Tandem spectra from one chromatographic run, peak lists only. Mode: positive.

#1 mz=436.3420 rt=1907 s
117.9938/40 | 120.0237/283
207.0306/38 | 209.1654/59
210.1485/80 | 210.1682/58
226.1915/170 | 227.1949/72
306.2820/36 | 336.2284/299
337.2315/347 | 375.8348/46
389.8528/65 | 390.0014/36
391.2845/999 | 393.0305/50
410.7514/37 | 417.3227/79
418.1510/42 | 418.3262/113
421.3159/35 | 434.4449/37

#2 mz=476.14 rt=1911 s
120.0236/106 | 350.0653/123
368.0765/999 | 413.0766/415
431.0872/263 | 458.1346/423
459.1183/37

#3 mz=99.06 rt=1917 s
63.9556/332 | 71.9230/302
72.0444/840 | 80.9926/999
81.0446/756 | 82.8850/322
93.9488/327

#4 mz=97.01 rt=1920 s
57.8990/31 | 64.8988/33
70.9225/34 | 78.9970/999
82.9627/32 | 93.0287/33
97.0076/119

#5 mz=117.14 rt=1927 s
53.0775/52 | 68.9693/52
74.0351/62 | 95.0296/58
95.9698/50 | 96.0715/59
100.1120/999 | 109.9934/57
109.9958/57 | 110.1162/61

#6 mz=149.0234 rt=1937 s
52.9010/55 | 58.0307/67
66.8959/62 | 67.9064/70
69.0115/64 | 93.1152/60
107.9352/62 | 115.0505/112
117.9954/71 | 118.9912/248
120.0237/999 | 120.9516/72
121.0284/72 | 121.1005/74
121.9420/60 | 124.0313/63
131.0759/144

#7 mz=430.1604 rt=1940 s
120.0236/210 | 318.9221/72
319.9262/32 | 320.9192/128
342.0182/66 | 368.0767/125
385.1031/999 | 385.2415/41
413.0769/80

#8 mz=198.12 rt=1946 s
111.0917/65 | 120.0237/640
127.8459/39 | 153.9113/244
154.1337/75 | 158.9632/54
169.9067/70 | 169.9301/999
170.9142/203 | 171.9219/292
177.9355/92 | 180.1499/234
180.9108/39 | 180.9350/52
181.0966/59 | 181.9176/259
185.0437/37 | 185.9012/168
187.9404/47 | 193.9301/193
195.9313/40 | 195.9458/257

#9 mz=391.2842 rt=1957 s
120.0237/999 | 122.1372/61
133.1158/53 | 149.0235/175
159.9052/53 | 183.9817/60
185.1020/67 | 234.9195/52
280.1883/61 | 315.6623/58
372.8171/119 | 386.2982/58
387.6570/55

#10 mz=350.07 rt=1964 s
303.0401/51 | 304.0242/131
321.0508/187 | 322.0347/999
331.0713/37

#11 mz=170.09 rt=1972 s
69.9914/65 | 70.9358/60
104.1349/59 | 120.0237/999
127.0476/56 | 129.0036/56
129.8607/62 | 145.8469/60
147.0676/75

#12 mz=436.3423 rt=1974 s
120.0237/805 | 175.8472/54
196.7642/60 | 209.1649/180
210.1488/108 | 211.1524/100
226.1915/315 | 227.1948/222
251.0459/62 | 288.3066/49
321.9206/72 | 322.9161/164
323.9196/123 | 324.9135/225
335.7316/86 | 336.2280/524
337.2316/999 | 337.9745/82
389.7310/52 | 391.2841/400
398.3253/49 | 418.3264/480

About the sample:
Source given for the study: environmental samples
Instrument: LTQ Orbitrap Velos Pro
Study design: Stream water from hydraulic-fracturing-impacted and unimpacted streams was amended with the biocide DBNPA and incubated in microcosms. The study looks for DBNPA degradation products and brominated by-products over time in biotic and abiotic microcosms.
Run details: time: day 28; setting: Laurel stream; health: hydraulic fracturing impacted; material: stream water; microcosm type: biotic; treatment: DBNPA biocide
Study: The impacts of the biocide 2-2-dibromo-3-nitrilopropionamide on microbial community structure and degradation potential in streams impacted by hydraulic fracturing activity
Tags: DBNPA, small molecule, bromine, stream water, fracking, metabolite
